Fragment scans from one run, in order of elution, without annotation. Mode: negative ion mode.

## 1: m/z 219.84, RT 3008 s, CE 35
126.85 , 36
172.80 , 20
174.09 , 78
175.14 , 161
176.04 , 60
189.12 , 25
201.28 , 447
201.89 , 999
204.11 , 26
219.89 , 91

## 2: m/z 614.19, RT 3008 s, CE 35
309.22 , 84
331.64 , 62
338.63 , 172
466.51 , 143
496.81 , 110
526.18 , 180
529.15 , 195
529.85 , 138
550.84 , 153
552.85 , 197
557.92 , 81
567.84 , 202
569.63 , 90
572.09 , 32
577.93 , 156
586.55 , 39
590.71 , 127
592.66 , 76
596.14 , 999
596.82 , 106
604.85 , 105

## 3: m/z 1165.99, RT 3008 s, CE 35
341.31 , 202
395.91 , 147
942.89 , 117
1005.88 , 999
1111.70 , 262
1123.91 , 75
1166.26 , 263

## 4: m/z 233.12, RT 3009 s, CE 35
186.93 , 11
189.01 , 46
215.07 , 999
217.14 , 40
233.38 , 17

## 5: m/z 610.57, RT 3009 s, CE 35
271.24 , 135
290.30 , 297
303.25 , 58
484.25 , 119
514.20 , 113
541.99 , 261
547.80 , 88
548.71 , 186
563.79 , 455
564.81 , 378
566.59 , 293
583.55 , 328
585.20 , 243
587.79 , 286
591.72 , 450
592.48 , 999

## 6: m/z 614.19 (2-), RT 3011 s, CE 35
325.51 , 185
352.08 , 175
432.21 , 174
445.04 , 486
465.03 , 58
504.30 , 174
525.41 , 174
529.66 , 442
534.33 , 360
546.01 , 191
546.72 , 299
551.61 , 168
552.22 , 170
567.30 , 97
568.46 , 481
570.91 , 996
572.00 , 275
575.47 , 185
583.86 , 378
586.77 , 284
596.27 , 246
596.92 , 999
599.82 , 410
600.61 , 471
604.36 , 541
605.65 , 354

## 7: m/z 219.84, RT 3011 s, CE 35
127.89 , 42
146.26 , 25
151.20 , 10
175.19 , 105
176.00 , 16
178.60 , 24
201.68 , 999
204.92 , 65
219.82 , 126

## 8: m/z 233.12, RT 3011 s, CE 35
186.98 , 13
215.12 , 999
217.07 , 26
233.18 , 16

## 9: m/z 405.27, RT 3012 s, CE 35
230.94 , 10
240.33 , 23
279.32 , 15
300.97 , 17
307.14 , 21
308.87 , 42
311.01 , 19
316.09 , 20
317.13 , 22
323.35 , 56
327.16 , 31
331.18 , 27
335.27 , 14
339.98 , 37
341.43 , 194
342.83 , 27
358.24 , 19
359.21 , 999
360.01 , 29
361.05 , 22
362.08 , 85
369.04 , 66
370.16 , 23
385.11 , 17
387.22 , 107
395.92 , 24

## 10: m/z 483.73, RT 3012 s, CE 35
226.95 , 160
335.16 , 110
338.06 , 83
351.48 , 73
389.20 , 114
392.53 , 79
394.16 , 284
402.98 , 156
406.25 , 316
409.30 , 122
415.00 , 97
415.69 , 130
422.21 , 92
425.09 , 376
433.73 , 89
437.06 , 486
437.97 , 999
439.13 , 275
440.00 , 258
440.75 , 148
444.55 , 583
446.26 , 176
448.20 , 983
456.07 , 428
464.29 , 164
465.12 , 303
465.75 , 447
467.49 , 575

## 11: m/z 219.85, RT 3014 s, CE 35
146.03 , 13
147.81 , 25
173.10 , 10
175.10 , 103
175.95 , 21
191.01 , 22
201.65 , 999
202.37 , 37
219.98 , 45

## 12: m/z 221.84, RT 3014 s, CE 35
100.87 , 11
123.05 , 27
148.96 , 11
177.16 , 66
178.06 , 119
180.94 , 21
201.14 , 13
203.26 , 77
203.90 , 999
205.01 , 10
206.89 , 22
221.86 , 78

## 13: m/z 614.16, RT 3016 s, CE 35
494.27 , 999
518.10 , 743
525.64 , 393
529.02 , 355
544.14 , 236
546.09 , 640
555.13 , 536
556.16 , 144
568.13 , 138
570.80 , 320
595.27 , 490
596.11 , 526
600.28 , 259
605.09 , 242

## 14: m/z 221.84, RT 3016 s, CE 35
115.13 , 15
147.93 , 20
175.07 , 39
177.10 , 69
177.97 , 41
185.91 , 20
203.92 , 999
205.17 , 97
206.12 , 22
221.86 , 117

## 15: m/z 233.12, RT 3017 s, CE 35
189.06 , 27
215.09 , 999
217.20 , 40
233.03 , 11

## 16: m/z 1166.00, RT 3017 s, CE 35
869.83 , 110
905.97 , 229
1006.08 , 999
1049.27 , 93
1121.63 , 86
1148.50 , 177

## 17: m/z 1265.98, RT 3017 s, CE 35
1110.52 , 165
1226.99 , 517
1238.53 , 999

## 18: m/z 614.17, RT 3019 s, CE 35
283.16 , 74
322.09 , 60
368.29 , 62
479.58 , 38
518.02 , 121
527.67 , 162
546.02 , 91
551.35 , 79
552.98 , 139
554.35 , 208
565.58 , 81
567.69 , 297
569.30 , 58
570.38 , 136
571.49 , 71
577.82 , 57
584.66 , 162
590.79 , 79
595.86 , 999
596.48 , 79

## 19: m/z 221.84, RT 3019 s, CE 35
111.05 , 18
134.78 , 23
161.77 , 15
174.96 , 36
177.19 , 26
178.17 , 54
203.85 , 999
204.94 , 25
222.12 , 69

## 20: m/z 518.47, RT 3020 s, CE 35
310.84 , 256
411.96 , 185
418.24 , 244
423.32 , 342
431.10 , 506
437.95 , 234
444.43 , 381
449.91 , 602
450.83 , 177
460.35 , 86
472.37 , 922
482.25 , 865
495.58 , 999
496.94 , 142
500.30 , 208
501.19 , 86
509.59 , 718

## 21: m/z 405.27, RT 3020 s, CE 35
217.21 , 28
246.96 , 25
261.18 , 22
275.27 , 17
280.91 , 18
293.27 , 18
303.00 , 79
307.28 , 44
316.99 , 19
325.25 , 48
330.94 , 13
333.55 , 47
337.10 , 101
340.13 , 14
341.46 , 220
344.20 , 34
359.10 , 999
359.90 , 36
361.91 , 15
364.36 , 11
367.10 , 38
369.67 , 175
370.34 , 83
378.15 , 30
385.81 , 41
387.28 , 86
387.90 , 52
396.86 , 27

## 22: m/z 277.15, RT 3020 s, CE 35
145.08 , 23
199.14 , 55
205.09 , 20
209.28 , 15
215.08 , 180
217.25 , 20
219.28 , 15
219.90 , 12
229.76 , 20
231.03 , 106
233.15 , 56
241.15 , 60
243.50 , 16
259.16 , 999
261.10 , 13

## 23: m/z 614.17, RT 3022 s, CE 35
444.41 , 174
446.45 , 44
519.11 , 54
528.91 , 75
530.08 , 256
537.81 , 88
545.84 , 186
553.36 , 411
557.84 , 72
567.81 , 999
568.61 , 229
569.81 , 801
570.69 , 71
584.72 , 179
595.30 , 50
596.29 , 615
604.90 , 78

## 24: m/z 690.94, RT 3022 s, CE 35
353.40 , 184
562.87 , 35
611.68 , 159
629.57 , 75
644.64 , 429
645.34 , 17
653.16 , 50
655.21 , 72
659.96 , 178
667.44 , 322
669.81 , 56
672.51 , 999
673.46 , 247
689.01 , 88

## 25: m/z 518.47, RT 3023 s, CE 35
157.14 , 193
343.95 , 51
361.23 , 137
372.96 , 188
423.54 , 157
429.08 , 166
446.17 , 315
447.12 , 296
455.44 , 184
459.82 , 327
460.87 , 75
463.17 , 293
469.78 , 100
472.11 , 999
472.83 , 107
475.28 , 691
481.08 , 114
482.25 , 881
483.05 , 137
490.91 , 88
495.07 , 127
499.36 , 252
501.14 , 86
510.37 , 213

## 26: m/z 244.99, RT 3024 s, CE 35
156.87 , 18
181.02 , 999
184.13 , 18
185.26 , 52
190.99 , 12
200.95 , 51
204.90 , 12
209.19 , 12
217.10 , 22
226.12 , 20
226.94 , 134

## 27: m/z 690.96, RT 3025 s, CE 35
376.97 , 75
516.10 , 177
597.64 , 104
599.12 , 313
602.98 , 254
606.97 , 377
608.74 , 236
626.91 , 105
644.80 , 999
645.71 , 61
672.69 , 429
681.43 , 352
682.58 , 331
685.04 , 199

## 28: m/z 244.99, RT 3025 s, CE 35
73.25 , 11
131.91 , 18
142.33 , 12
172.08 , 10
180.96 , 999
183.08 , 13
185.09 , 30
200.87 , 58
207.89 , 11
209.05 , 27
226.05 , 18
227.09 , 137
228.10 , 15

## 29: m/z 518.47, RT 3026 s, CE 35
197.98 , 153
303.87 , 66
371.51 , 191
372.31 , 133
390.23 , 63
392.01 , 146
396.12 , 91
423.28 , 315
430.34 , 91
455.44 , 133
459.90 , 148
471.66 , 88
472.43 , 81
473.62 , 407
474.23 , 215
475.09 , 240
480.40 , 219
482.23 , 999
492.14 , 205
495.59 , 289
499.34 , 278
500.12 , 829
509.34 , 263

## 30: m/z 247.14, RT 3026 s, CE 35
178.92 , 26
200.84 , 12
202.94 , 25
210.97 , 27
229.12 , 999
231.23 , 27

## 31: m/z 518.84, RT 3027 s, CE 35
261.47 , 69
325.22 , 85
326.97 , 54
381.73 , 98
391.28 , 64
393.17 , 117
403.50 , 66
423.45 , 182
430.83 , 283
446.22 , 76
450.87 , 85
455.37 , 251
456.18 , 38
472.43 , 623
473.29 , 59
474.75 , 210
482.29 , 999
483.21 , 401
491.26 , 76
495.52 , 182
499.41 , 124
501.31 , 863

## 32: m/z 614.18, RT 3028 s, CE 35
367.28 , 93
409.65 , 69
525.83 , 81
526.46 , 63
531.99 , 248
539.74 , 256
542.05 , 59
555.36 , 106
556.00 , 112
567.87 , 47
569.04 , 263
570.14 , 218
576.97 , 205
577.80 , 88
578.85 , 838
582.11 , 583
582.85 , 188
584.95 , 226
591.30 , 241
594.47 , 263
595.82 , 863
596.66 , 696
605.40 , 999

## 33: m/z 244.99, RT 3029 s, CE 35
159.00 , 11
180.90 , 999
185.26 , 13
199.09 , 18
201.13 , 66
203.01 , 15
227.09 , 140

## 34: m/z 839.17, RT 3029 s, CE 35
556.27 , 175
692.48 , 225
708.98 , 288
749.19 , 380
750.04 , 105
751.16 , 683
764.89 , 194
793.05 , 509
804.56 , 621
816.62 , 679
820.65 , 98
823.95 , 999

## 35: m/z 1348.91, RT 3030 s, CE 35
1089.01 , 439
1331.01 , 999

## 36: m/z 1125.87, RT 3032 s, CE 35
361.05 , 471
1061.90 , 949
1116.32 , 999

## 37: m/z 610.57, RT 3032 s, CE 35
301.10 , 569
461.64 , 275
462.51 , 204
468.88 , 155
512.75 , 920
534.54 , 441
536.14 , 174
541.62 , 107
548.76 , 493
552.80 , 402
563.73 , 635
567.06 , 728
568.87 , 174
578.81 , 488
581.92 , 117
592.31 , 999
594.70 , 460
602.42 , 266
610.59 , 474

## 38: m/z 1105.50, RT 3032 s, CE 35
1085.97 , 522
1095.90 , 999
1101.78 , 400
1105.68 , 61

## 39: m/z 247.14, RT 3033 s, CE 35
202.71 , 19
210.84 , 25
229.19 , 999

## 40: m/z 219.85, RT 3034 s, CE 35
145.82 , 12
151.93 , 13
160.18 , 21
172.91 , 79
173.89 , 23
175.10 , 224
176.39 , 34
191.04 , 33
201.19 , 86
201.88 , 999
203.11 , 24
204.18 , 11
205.07 , 21
220.03 , 87

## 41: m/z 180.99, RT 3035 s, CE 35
88.98 , 47
96.88 , 103
103.80 , 43
108.98 , 142
110.94 , 58
123.90 , 98
124.84 , 75
126.10 , 66
136.83 , 999
138.89 , 66
145.00 , 84
162.92 , 339
165.11 , 182

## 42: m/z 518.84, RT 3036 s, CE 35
234.86 , 53
241.00 , 71
263.55 , 77
325.20 , 69
374.14 , 327
385.37 , 84
391.22 , 343
395.23 , 85
407.22 , 518
412.34 , 387
422.19 , 64
438.53 , 267
440.38 , 198
446.33 , 194
451.01 , 195
456.58 , 317
459.50 , 343
473.04 , 389
474.66 , 84
480.55 , 178
482.24 , 939
483.26 , 289
496.06 , 560
500.71 , 999
501.33 , 349
516.99 , 165

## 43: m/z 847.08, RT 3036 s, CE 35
377.79 , 152
734.67 , 91
748.97 , 147
753.84 , 250
765.55 , 111
791.31 , 148
800.85 , 52
815.98 , 329
828.77 , 999

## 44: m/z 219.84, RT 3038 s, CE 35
76.91 , 36
132.24 , 10
156.30 , 12
172.87 , 16
174.54 , 37
175.17 , 142
181.96 , 17
201.79 , 999
203.91 , 23
205.34 , 40
219.82 , 140

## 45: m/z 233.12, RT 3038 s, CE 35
188.80 , 16
196.98 , 11
215.13 , 999
217.13 , 26
233.27 , 22

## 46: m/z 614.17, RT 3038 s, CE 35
409.40 , 187
417.08 , 328
421.26 , 999
485.71 , 188
517.98 , 403
525.38 , 725
526.77 , 174
530.07 , 344
540.62 , 233
545.96 , 76
554.00 , 261
561.87 , 174
567.61 , 896
568.26 , 765
569.02 , 113
570.07 , 434
571.05 , 229
572.71 , 260
579.00 , 54
586.88 , 231
589.63 , 91
591.05 , 291
595.95 , 912
597.07 , 246
599.05 , 335
606.01 , 498
614.03 , 129

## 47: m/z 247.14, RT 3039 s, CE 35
203.13 , 15
206.98 , 12
229.14 , 999

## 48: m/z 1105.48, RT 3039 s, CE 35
744.22 , 133
1059.99 , 999
1061.19 , 189
1068.90 , 420
1085.56 , 569
1086.36 , 551

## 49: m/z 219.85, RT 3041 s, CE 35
82.96 , 14
136.16 , 14
172.73 , 17
175.11 , 181
176.10 , 30
201.17 , 355
201.95 , 999
205.13 , 59
214.46 , 71
219.85 , 83

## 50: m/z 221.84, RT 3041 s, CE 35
96.82 , 48
151.09 , 13
153.32 , 44
160.09 , 27
177.23 , 75
177.99 , 89
179.33 , 57
201.17 , 12
203.73 , 999
204.69 , 38
206.35 , 29
222.09 , 36

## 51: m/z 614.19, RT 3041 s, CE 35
265.35 , 72
269.37 , 33
312.95 , 132
432.03 , 89
471.58 , 149
477.87 , 210
503.62 , 132
514.86 , 33
519.10 , 206
552.04 , 466
557.90 , 136
561.93 , 72
568.03 , 411
568.87 , 203
570.57 , 313
571.85 , 44
579.54 , 86
580.36 , 196
585.24 , 82
593.06 , 73
596.22 , 999
597.05 , 234
599.91 , 61
604.86 , 597
605.96 , 763

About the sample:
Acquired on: LTQ-FT (Thermo Fisher Scientific)
Sample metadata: blank injection
Project: LC-MS analysis of parsley
